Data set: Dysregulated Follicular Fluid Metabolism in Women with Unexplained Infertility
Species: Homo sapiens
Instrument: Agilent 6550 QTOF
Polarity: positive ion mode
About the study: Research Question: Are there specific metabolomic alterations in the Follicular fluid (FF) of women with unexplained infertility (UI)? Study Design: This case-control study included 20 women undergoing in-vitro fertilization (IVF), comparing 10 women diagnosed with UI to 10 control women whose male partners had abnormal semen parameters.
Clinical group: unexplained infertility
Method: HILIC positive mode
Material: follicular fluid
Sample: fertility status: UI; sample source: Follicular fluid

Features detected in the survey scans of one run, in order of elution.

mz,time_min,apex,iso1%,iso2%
748.5211,4.38,6.7e3,62,-
825.6167,4.38,4.8e3,-,-
767.5363,4.38,4.2e3,-,-
599.3807,4.38,2.1e3,-,-
697.5174,4.43,4.8e3,-,-
764.5140,4.43,3.9e3,-,-
766.5273,4.43,3.0e3,-,-
834.5969,4.43,2.2e3,-,-
647.5066,4.50,6.4e3,-,-
744.5464,4.50,5.0e3,-,-
698.3813,4.50,2.4e3,-,-
310.1614,4.50,2.3e3,-,-
366.2017,4.50,2.2e3,-,-
738.3951,4.54,5.9e3,-,-
483.2926,4.54,5.8e3,-,-
170.0585,4.54,5.0e3,-,-
115.0528,4.54,4.9e3,-,-
594.4779,4.54,4.8e3,-,-
117.0567,4.54,4.6e3,-,-
453.1637,4.54,3.9e3,-,-
598.3778,4.54,2.5e3,-,-
564.4330,4.59,5.6e3,-,-
590.3196,4.59,5.1e3,-,-
566.4477,4.59,4.6e3,-,-
308.1809,4.59,3.7e3,-,-
553.3795,4.59,3.2e3,-,-
538.4163,4.66,5.1e3,-,-
536.4001,4.66,5.1e3,-,-
532.3317,4.66,3.9e3,-,-
268.2608,4.66,3.1e3,-,-
592.2491,4.71,6.1e3,-,-
704.4111,4.71,5.3e3,-,-
652.4108,4.71,4.1e3,-,-
666.4298,4.71,4.0e3,-,-
532.2779,4.71,3.1e3,-,-
725.4635,4.71,3.1e3,-,-
576.3102,4.71,2.6e3,-,-
594.2475,4.71,2.5e3,-,-
737.4646,4.71,2.5e3,-,-
654.4268,4.78,5.2e3,-,-
240.2297,4.78,5.1e3,-,-
552.3494,4.78,4.8e3,-,-
597.3744,4.78,4.4e3,-,-
569.2154,4.78,4.2e3,-,-
752.5064,4.78,2.7e3,-,-
343.2922,4.85,6.1e3,-,-
465.2813,4.85,5.6e3,-,-
554.3308,4.85,3.7e3,-,-
538.3375,4.91,5.2e3,-,-
595.5832,4.91,4.0e3,-,-
218.2083,4.91,4.0e3,-,-
168.1113,4.91,3.7e3,-,-
516.4162,4.91,3.4e3,-,-
280.1781,4.91,2.8e3,-,-
467.2982,4.98,6.8e3,-,-
149.0234,4.98,6.6e3,-,-
191.0722,4.98,6.4e3,-,-
680.4703,4.98,4.3e3,-,-
184.1059,4.98,3.9e3,-,-
347.2254,4.98,3.1e3,-,-
555.3507,4.98,3.1e3,-,-
177.0564,5.05,5.5e3,-,-
609.3846,5.05,5.3e3,-,-
481.3112,5.05,5.2e3,-,-
186.1220,5.05,4.9e3,-,-
155.0804,5.05,4.8e3,-,-
218.1958,5.05,4.8e3,-,-
410.2717,5.05,4.5e3,-,-
356.2334,5.05,4.4e3,-,-
532.3915,5.05,4.3e3,-,-
637.4161,5.05,4.1e3,-,-
391.2772,5.05,4.1e3,-,-
325.2251,5.05,4.1e3,-,-
215.1479,5.05,4.0e3,-,-
363.2360,5.05,3.9e3,-,-
100.0747,5.05,3.9e3,-,-
188.1373,5.05,3.7e3,-,-
246.0759,5.05,3.7e3,-,-
405.2677,5.05,3.5e3,-,-
327.7181,5.05,3.5e3,-,-
212.1565,5.05,3.3e3,-,-
283.1700,5.05,3.2e3,-,-
345.2252,5.05,2.9e3,-,-
257.1587,5.05,2.8e3,-,-
136.0603,5.12,4.7e3,-,-
335.0982,5.12,4.4e3,-,-
410.2665,5.12,4.2e3,-,-
495.2937,5.12,4.0e3,-,-
354.2307,5.12,3.8e3,-,-
245.1583,5.12,3.8e3,-,-
339.2012,5.12,3.6e3,-,-
489.3103,5.12,3.4e3,-,-
590.2977,5.12,3.4e3,-,-
438.2738,5.12,3.3e3,-,-
202.1164,5.12,3.3e3,-,-
425.2754,5.12,3.3e3,-,-
289.2319,5.12,3.3e3,-,-
348.2315,5.12,3.1e3,-,-
390.7582,5.12,3.1e3,-,-
376.2515,5.12,3.1e3,-,-
